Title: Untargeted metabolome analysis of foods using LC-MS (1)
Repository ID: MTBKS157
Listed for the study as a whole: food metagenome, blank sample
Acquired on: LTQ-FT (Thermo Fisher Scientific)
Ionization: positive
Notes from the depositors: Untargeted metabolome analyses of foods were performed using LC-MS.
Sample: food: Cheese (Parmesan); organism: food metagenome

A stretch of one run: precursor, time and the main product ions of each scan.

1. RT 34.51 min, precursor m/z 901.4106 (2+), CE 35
strong (>30%): 755.7286 854.4659 1057.5087 1219.5571 1348.5435 1510.5778
medium (5-30%): 274.1647 291.9498 453.9285 529.2515 610.2927 657.2210 948.1800 1776.6912

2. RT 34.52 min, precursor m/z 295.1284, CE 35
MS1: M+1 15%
strong (>30%): 165.9902
medium (5-30%): 120.0749 277.1050 278.1095
weak (<5%): 136.0858 249.1270

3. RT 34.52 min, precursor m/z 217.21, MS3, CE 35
strong (>30%): 69.9115 103.9339 172.1481 199.9479
medium (5-30%): 120.0055 175.1232

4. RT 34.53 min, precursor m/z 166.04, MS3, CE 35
strong (>30%): 120.0272
medium (5-30%): 149.0317

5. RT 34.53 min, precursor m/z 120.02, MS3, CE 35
strong (>30%): 93.0850 103.0049
medium (5-30%): 93.9320

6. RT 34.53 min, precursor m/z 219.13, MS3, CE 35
strong (>30%): 119.9463
medium (5-30%): 72.0033 174.1303

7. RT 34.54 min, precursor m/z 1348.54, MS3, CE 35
strong (>30%): 364.9069 1318.2786

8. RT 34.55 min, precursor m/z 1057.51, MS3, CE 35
strong (>30%): 854.4091
medium (5-30%): 444.0762
weak (<5%): 367.5825 536.3488 545.2406 605.2217 704.5615 722.2875 837.3998 953.8550 1040.7875

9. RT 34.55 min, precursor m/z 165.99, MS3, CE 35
strong (>30%): 120.0036
medium (5-30%): 148.9063

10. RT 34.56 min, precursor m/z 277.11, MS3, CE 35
strong (>30%): 231.1334 259.1141
medium (5-30%): 119.8978 241.3550
weak (<5%): 249.0633

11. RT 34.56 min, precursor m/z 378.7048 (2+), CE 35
strong (>30%): 263.1375 370.0117 494.3650
medium (5-30%): 305.2215 321.4177 355.8111 370.8066 476.3808 477.3896 495.4303 513.3035
weak (<5%): 226.1075 264.2195 356.4520

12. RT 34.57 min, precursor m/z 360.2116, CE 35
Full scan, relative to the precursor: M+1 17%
strong (>30%): 342.1142
medium (5-30%): 117.9517 225.1031 242.9920 247.1334 324.1578
weak (<5%): 215.2054 229.1463

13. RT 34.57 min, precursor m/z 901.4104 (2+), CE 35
strong (>30%): 1057.5374 1768.0276
medium (5-30%): 609.8439 755.5387 842.4205 999.0862 1219.2985 1348.7657 1510.5175 1731.2996 1761.9275 1772.6682 1778.3992 1798.9489

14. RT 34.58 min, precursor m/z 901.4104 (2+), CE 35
strong (>30%): 755.6436 854.5263 1057.5916 1219.6184 1348.6097 1510.5510
medium (5-30%): 273.9169 291.9696 529.4601 610.2133 657.1878 948.3765 1216.5723 1802.2029

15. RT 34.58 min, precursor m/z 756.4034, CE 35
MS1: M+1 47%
strong (>30%): 494.3224
medium (5-30%): 364.3714 382.3878 397.2906 400.3435 449.2636 466.4048 476.3766 477.3973 641.5005 738.5102 739.5437
weak (<5%): 339.1900 379.3051

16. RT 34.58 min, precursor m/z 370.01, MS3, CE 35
strong (>30%): 263.1283 321.3110 361.1491
medium (5-30%): 264.1354 296.2112 312.7332 346.9297 355.7048
weak (<5%): 129.1244 226.1725 227.0031 287.7927 322.1478 352.0702

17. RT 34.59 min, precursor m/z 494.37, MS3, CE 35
strong (>30%): 449.3593 466.3409 476.3249 477.3404
medium (5-30%): 339.2933 346.2818 357.1994 363.2986 364.3117 379.2818 381.2262 397.3605 450.4635 458.3665

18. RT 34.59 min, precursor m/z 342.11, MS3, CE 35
strong (>30%): 117.9559 225.0772 324.1828
medium (5-30%): 296.2352 314.2335
weak (<5%): 210.7146 229.1715

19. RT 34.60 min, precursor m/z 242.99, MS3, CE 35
strong (>30%): 215.1946 225.0604
weak (<5%): 143.6273

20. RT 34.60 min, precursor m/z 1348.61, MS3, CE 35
strong (>30%): 818.2466

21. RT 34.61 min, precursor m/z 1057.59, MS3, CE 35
strong (>30%): 854.6804
medium (5-30%): 545.8375 706.5963
weak (<5%): 390.9530 564.4671

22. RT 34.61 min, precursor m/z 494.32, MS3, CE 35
strong (>30%): 449.4000 466.3654 476.2912 477.2543
medium (5-30%): 233.9485 339.3226 346.4594 363.3745 379.4012 397.4076 422.5858 448.7940 458.4592 459.3990

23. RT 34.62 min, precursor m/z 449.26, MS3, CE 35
strong (>30%): 261.2946 318.1771 336.3178
medium (5-30%): 264.3162 277.2838 284.2211 290.3091 292.5313 303.2451 312.4035 403.2425 421.1299 431.2968 432.3235

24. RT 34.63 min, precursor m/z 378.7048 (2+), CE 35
strong (>30%): 263.1243 370.0099 494.3515
medium (5-30%): 305.4438 321.2561 355.9849 361.3411 370.7904 476.3819 495.4532 513.3403
weak (<5%): 264.1308 477.4153 609.5519

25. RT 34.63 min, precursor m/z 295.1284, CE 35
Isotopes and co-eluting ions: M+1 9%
strong (>30%): 166.0204
medium (5-30%): 119.9654 277.0237 278.2058

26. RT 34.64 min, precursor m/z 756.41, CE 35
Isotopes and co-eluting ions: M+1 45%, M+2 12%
strong (>30%): 494.3854
medium (5-30%): 339.3290 364.3291 382.3847 397.4024 400.2883 449.5020 466.3882 476.3663 477.3670 641.4963 738.4803 739.4931
weak (<5%): 363.0367

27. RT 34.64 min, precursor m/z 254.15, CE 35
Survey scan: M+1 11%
strong (>30%): 156.0854 208.1449 236.1453 238.0522
medium (5-30%): 110.0117
weak (<5%): 137.9087

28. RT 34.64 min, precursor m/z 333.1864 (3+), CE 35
strong (>30%): 263.1427 318.0085 321.3889 368.3587 378.9813 425.8282 434.1864 443.0136 494.3962
medium (5-30%): 242.1169 312.0667 357.3323 360.0605 434.9262

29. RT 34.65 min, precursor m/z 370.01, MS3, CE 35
strong (>30%): 263.1741 321.2306 346.7416 361.1134
medium (5-30%): 264.1138 296.4662 312.7224 338.9047 355.7779 361.9513
weak (<5%): 120.0421 209.1180 322.3087 347.4962

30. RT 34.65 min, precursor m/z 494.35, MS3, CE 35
strong (>30%): 449.3600 466.3767 476.3593 477.4611
medium (5-30%): 339.2922 346.3335 363.2671 379.2608 381.2755 397.3546 422.4379
weak (<5%): 335.2885 421.4094 458.4070

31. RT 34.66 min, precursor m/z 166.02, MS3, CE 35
strong (>30%): 120.0197
medium (5-30%): 148.9840

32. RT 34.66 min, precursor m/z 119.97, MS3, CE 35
strong (>30%): 103.0704

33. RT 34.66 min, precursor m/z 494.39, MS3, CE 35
strong (>30%): 449.4144 466.5253 476.4442 477.4337
medium (5-30%): 251.2288 335.3361 339.3003 346.2554 363.0115 379.3048 397.3963 431.3144 433.4239 465.9232

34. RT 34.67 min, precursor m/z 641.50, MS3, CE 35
strong (>30%): 361.5684 362.4657 379.5692 400.4658
medium (5-30%): 221.2633 234.6581 262.9824 336.5246 364.4844 382.4070 418.5838 537.2187 560.1946

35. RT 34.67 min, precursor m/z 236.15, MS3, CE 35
strong (>30%): 208.0666
weak (<5%): 109.9989

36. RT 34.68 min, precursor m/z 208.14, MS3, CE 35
strong (>30%): 109.9870
medium (5-30%): 136.0976
weak (<5%): 189.9905

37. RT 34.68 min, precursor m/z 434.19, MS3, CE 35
strong (>30%): 263.2198 425.2178
medium (5-30%): 264.1922 303.3232 313.0346 321.4175 351.4051 355.0541 360.6025 400.2496 401.5152 411.4602 425.9151
weak (<5%): 337.1756

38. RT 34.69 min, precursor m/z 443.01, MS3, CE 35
strong (>30%): 434.1158
medium (5-30%): 434.9829
weak (<5%): 244.1612 263.1715 264.2503 354.9450

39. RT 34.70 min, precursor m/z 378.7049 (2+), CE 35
strong (>30%): 263.1407 369.9902 494.3487
medium (5-30%): 305.2931 321.2392 355.9207 361.0486 370.8713 476.3537 495.4378 513.2332
weak (<5%): 264.2324 296.3784 477.4560

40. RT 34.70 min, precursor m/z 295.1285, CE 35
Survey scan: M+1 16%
strong (>30%): 166.0123
medium (5-30%): 120.0630 278.1989
weak (<5%): 232.1492 276.2726 277.1458

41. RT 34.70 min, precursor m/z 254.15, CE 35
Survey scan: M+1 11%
strong (>30%): 156.0324 208.0671 236.1057
medium (5-30%): 110.0518 238.0871
weak (<5%): 137.9682

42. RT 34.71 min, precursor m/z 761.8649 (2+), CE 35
strong (>30%): 607.3484 680.7805 866.5572 1069.5641 1231.7043
medium (5-30%): 274.2272 292.0121 526.3705 535.2977 616.1766 657.1412 671.9104 848.5618 1213.6533

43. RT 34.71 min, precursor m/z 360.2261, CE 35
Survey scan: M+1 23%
strong (>30%): 247.1369
medium (5-30%): 229.0796 243.1395 342.0597
weak (<5%): 187.1569 212.0650 271.2650 300.2455 301.2894 325.2968 343.2762

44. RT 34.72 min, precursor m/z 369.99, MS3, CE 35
strong (>30%): 263.1534 321.2965 361.0768
medium (5-30%): 264.0924 296.3224 347.0611 352.4514 355.6034 356.2900
weak (<5%): 235.1358 251.1296 312.5876 347.9489 361.8474

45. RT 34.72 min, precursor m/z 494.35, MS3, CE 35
strong (>30%): 449.3835 466.4224 476.4164 477.3678
medium (5-30%): 339.1972 346.2073 357.3180 363.3035 379.4018 381.1758 397.4147 478.2976
weak (<5%): 364.3341 422.5034

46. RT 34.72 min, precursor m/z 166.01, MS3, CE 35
strong (>30%): 120.0174
medium (5-30%): 149.0518
weak (<5%): 148.3191

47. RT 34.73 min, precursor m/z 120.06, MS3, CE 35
strong (>30%): 93.1300

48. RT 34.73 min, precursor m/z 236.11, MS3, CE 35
strong (>30%): 208.0955
medium (5-30%): 109.9197

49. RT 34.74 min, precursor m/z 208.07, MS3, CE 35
strong (>30%): 110.0007 135.9495

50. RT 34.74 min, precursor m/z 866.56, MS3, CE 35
strong (>30%): 650.6337 733.4799 751.6245 848.3736
medium (5-30%): 523.2780 541.3901 638.2205 656.4738 690.0311 707.6219 715.4063 723.4811 734.4086
weak (<5%): 450.6479

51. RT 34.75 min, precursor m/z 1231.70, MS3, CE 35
strong (>30%): 866.4364
medium (5-30%): 510.0183 519.8588 751.6886 753.4833 822.7020 848.7212 1069.5559
weak (<5%): 351.3295 604.4207 622.4050 638.8323 650.1086 733.2521

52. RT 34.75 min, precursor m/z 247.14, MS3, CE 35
strong (>30%): 175.0524 187.0169 188.1174 229.1756
medium (5-30%): 113.2827 114.0327 115.0243 168.9942 212.1331 213.0245 230.1935
weak (<5%): 158.2340 201.0222 204.9150

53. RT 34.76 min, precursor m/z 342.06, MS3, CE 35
strong (>30%): 117.9360 229.1675 314.0981 324.1861
medium (5-30%): 116.9592 182.4178 210.3214 210.9844 225.0384 265.1602 268.6403 296.1817 298.4827

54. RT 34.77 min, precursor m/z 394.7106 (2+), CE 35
strong (>30%): 385.7065 657.5082
medium (5-30%): 131.9884 261.1188 371.7114 376.7228 528.3941
weak (<5%): 243.0851 294.2595 329.3292 362.6437 639.5184

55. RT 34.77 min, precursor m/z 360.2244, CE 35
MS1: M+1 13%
strong (>30%): 247.1945
medium (5-30%): 229.1029 271.2321 342.1496
weak (<5%): 187.0664 212.0322 243.1936 300.2905 301.3359 325.3213 343.2495

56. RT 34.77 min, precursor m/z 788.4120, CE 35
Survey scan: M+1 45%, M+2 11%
strong (>30%): 528.4473 675.5012 771.5152
medium (5-30%): 399.2836 511.3599 606.3511 629.4644 657.4611 658.3512 674.4962 770.5720 772.5230
weak (<5%): 286.2816 363.3038

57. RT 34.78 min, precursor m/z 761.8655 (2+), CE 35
strong (>30%): 526.4244 607.2316 680.7311 866.6841 1069.5464 1231.6688
medium (5-30%): 274.0771 495.1012 535.3843 607.9763 616.3018 657.1448 672.0287 866.0175

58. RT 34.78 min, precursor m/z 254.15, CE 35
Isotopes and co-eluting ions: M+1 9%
strong (>30%): 156.0731 208.1115 236.1070
medium (5-30%): 110.0086
weak (<5%): 137.9310 238.1454

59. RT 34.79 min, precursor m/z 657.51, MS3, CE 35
strong (>30%): 528.3484 629.5236
medium (5-30%): 399.3447 500.3996 511.2700 639.3494 640.4182
weak (<5%): 241.2477 242.9186 371.4029 491.3859

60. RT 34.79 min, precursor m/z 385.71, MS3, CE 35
strong (>30%): 371.7399 376.6896
medium (5-30%): 130.1166 243.0470 353.7649 354.4415 362.8129 367.7786 372.4620
weak (<5%): 255.9560 298.0877 309.1583 326.2676 374.3172

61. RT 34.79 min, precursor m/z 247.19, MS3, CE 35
strong (>30%): 175.1053 187.0081 188.1376
medium (5-30%): 111.8093 112.8980 113.9600 115.0591 158.0158 212.0721 213.0140 229.1173 230.1409
weak (<5%): 139.9709 169.0921

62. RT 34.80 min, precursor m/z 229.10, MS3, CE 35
strong (>30%): 187.1591
medium (5-30%): 115.1023 201.1001 212.1625
weak (<5%): 168.9756 179.7326

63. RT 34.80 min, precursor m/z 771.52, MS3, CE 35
strong (>30%): 511.3730 640.5308 658.4151
medium (5-30%): 269.2244 354.7239 382.3907 399.4464 483.1080 612.4633 753.5332
weak (<5%): 241.2470 494.2648 682.5201 693.5446

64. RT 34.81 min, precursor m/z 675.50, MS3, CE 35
strong (>30%): 546.4346 658.4116
medium (5-30%): 511.3299 528.4267 529.3939 657.4943
weak (<5%): 371.4308 382.2521 399.6493 417.2501 469.2355 483.3501 500.3140 640.5980

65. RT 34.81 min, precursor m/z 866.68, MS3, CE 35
strong (>30%): 638.7901 650.6356 723.6661 733.6286 751.0794 751.8692 822.7474 848.2098
medium (5-30%): 409.3450 446.2457 509.2814 519.3166 537.3120 707.5030

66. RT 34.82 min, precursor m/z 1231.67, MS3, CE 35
strong (>30%): 751.4656 866.4078
medium (5-30%): 446.0344 650.7578 707.2122 715.5903 758.1374 1069.4730 1213.8500
weak (<5%): 444.2929 520.6934 830.0626 859.6495

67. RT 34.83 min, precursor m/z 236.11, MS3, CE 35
strong (>30%): 208.0729
medium (5-30%): 110.0131
weak (<5%): 218.3078

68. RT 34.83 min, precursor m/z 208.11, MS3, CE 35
strong (>30%): 109.9279 136.0956
weak (<5%): 109.2747 122.0864 190.1399

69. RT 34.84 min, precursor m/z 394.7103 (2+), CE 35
strong (>30%): 385.7686 657.4747
medium (5-30%): 243.1188 261.1958 371.7413 376.7524 528.4389
weak (<5%): 132.0204 329.2158

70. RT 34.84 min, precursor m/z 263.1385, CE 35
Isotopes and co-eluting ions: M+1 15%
strong (>30%): 104.0151 115.9888 166.0749 215.1334 217.1403 245.1281
medium (5-30%): 119.9955 132.0948 246.2174
weak (<5%): 212.1570 227.0513 235.1824

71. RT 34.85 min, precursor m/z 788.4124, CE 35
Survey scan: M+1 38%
strong (>30%): 528.3276 675.4502 771.4996
medium (5-30%): 500.4496 511.1812 629.5882 639.8920 640.5825 657.4316 658.4543 770.6611 772.4738
weak (<5%): 399.3920 642.4171

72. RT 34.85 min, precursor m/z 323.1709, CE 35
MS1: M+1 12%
strong (>30%): 175.0215 263.1291 264.1998 305.1339
medium (5-30%): 115.0243 149.9529 158.0307 245.1111 288.1727 289.1624 306.1636
weak (<5%): 112.9641 260.2462 277.1708

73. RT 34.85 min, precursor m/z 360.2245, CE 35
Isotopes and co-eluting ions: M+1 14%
strong (>30%): 247.1404
medium (5-30%): 187.1023 229.1086 342.1695
weak (<5%): 212.0266 243.1292 300.3548 301.2932 325.2980 343.3208

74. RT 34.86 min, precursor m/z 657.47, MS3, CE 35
strong (>30%): 528.4384 629.5180
medium (5-30%): 371.3370 399.4779 500.2686 511.3337 639.5579 640.4950
weak (<5%): 286.2248 340.0369 354.1229 381.3301 382.3249 486.3015

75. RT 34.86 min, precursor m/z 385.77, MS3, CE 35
strong (>30%): 362.7935 371.9053 376.7802
medium (5-30%): 224.9526 243.1201 286.2559 312.2156 344.8780 353.7751 367.5871
weak (<5%): 175.0681 313.7544

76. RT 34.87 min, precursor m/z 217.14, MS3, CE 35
strong (>30%): 119.9046 172.0486
medium (5-30%): 69.9989

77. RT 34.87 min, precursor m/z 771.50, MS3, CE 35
strong (>30%): 511.4396 640.4094 658.3960
medium (5-30%): 269.1193 382.2905 423.7059 483.4885 612.4066 659.4420 753.4243
weak (<5%): 241.3109 252.2483 467.2430 510.1163

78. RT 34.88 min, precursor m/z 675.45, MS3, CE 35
strong (>30%): 528.3741 658.4769
medium (5-30%): 382.4822 500.3954 511.2975 529.4425 546.3605 657.7910
weak (<5%): 269.0527 340.5927 371.4105 399.3354 458.9535 659.7303

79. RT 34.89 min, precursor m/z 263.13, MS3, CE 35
strong (>30%): 114.9145 217.1133
medium (5-30%): 96.9168 113.9911 124.9562 143.0331 171.0594 172.1834 245.3852
weak (<5%): 98.1708 115.9100 140.9687

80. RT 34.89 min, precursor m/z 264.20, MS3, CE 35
strong (>30%): 116.0117 218.1224 246.1472
medium (5-30%): 130.7394 144.0586 148.1650 149.9464 166.0038 175.8839 191.8561 200.1536 204.1770 222.1121
weak (<5%): 125.8932

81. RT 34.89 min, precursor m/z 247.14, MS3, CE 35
strong (>30%): 113.8990 175.1319 187.0434 188.0448 229.0710 230.1373
medium (5-30%): 112.8813 114.9544 158.0218 212.0434 212.9809
weak (<5%): 111.9286 139.8909 201.2444

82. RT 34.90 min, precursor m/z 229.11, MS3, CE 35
strong (>30%): 187.0505
medium (5-30%): 168.9465 201.0959 212.1687

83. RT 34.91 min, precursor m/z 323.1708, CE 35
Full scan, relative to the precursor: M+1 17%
strong (>30%): 175.0398 263.1442 264.1076 305.1563
medium (5-30%): 150.0486 158.0343 245.1762 288.2096 289.1960 306.1995
weak (<5%): 112.9058 115.0302 260.2681 277.1337

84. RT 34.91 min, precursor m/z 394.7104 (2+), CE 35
strong (>30%): 385.6743 657.5048
medium (5-30%): 243.1813 371.7864 376.6969 528.4378
weak (<5%): 131.9758 260.9143 329.2235 368.0349

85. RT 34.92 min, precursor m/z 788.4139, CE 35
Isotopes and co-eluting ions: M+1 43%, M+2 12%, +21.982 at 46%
strong (>30%): 657.4279 675.4185 770.5546 771.6361
medium (5-30%): 269.1388 500.3725 511.3143 528.4672 629.4431 640.4966 658.5033 676.8124 772.5395
weak (<5%): 399.1823

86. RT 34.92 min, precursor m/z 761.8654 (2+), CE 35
strong (>30%): 526.3640 657.2866 671.7372 730.8433 737.2018 751.1057 793.3752 848.5262 866.5865 879.4912 880.5610 883.8460 909.5805 1231.7365

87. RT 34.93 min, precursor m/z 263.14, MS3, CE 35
strong (>30%): 115.0050 217.0368
medium (5-30%): 96.9856 143.0991 200.1907 245.0378 246.2473
weak (<5%): 133.0181 149.9764 157.8732 172.1564 199.0391 202.2408 227.2264

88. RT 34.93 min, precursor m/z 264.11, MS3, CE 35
strong (>30%): 115.8879 218.1700 246.1218
medium (5-30%): 114.8024 120.9128 143.9963 147.9822 166.0523 200.1813 204.1252 217.1678 236.1696
weak (<5%): 96.9659 131.1638

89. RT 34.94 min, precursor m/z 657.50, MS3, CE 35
strong (>30%): 528.3782 629.4315
medium (5-30%): 269.2712 371.4055 399.0858 466.1789 500.2414 612.4360 639.4621 640.4738
weak (<5%): 241.0930 381.3882 544.3925 598.4238

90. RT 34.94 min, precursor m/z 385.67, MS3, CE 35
strong (>30%): 376.7859
medium (5-30%): 298.3270 326.0794 351.3217 354.2405 362.6241 367.7347 371.7007 372.4176
weak (<5%): 268.1427 311.9339 329.2664 342.2820 369.3984

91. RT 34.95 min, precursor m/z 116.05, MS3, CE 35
strong (>30%): 69.9552
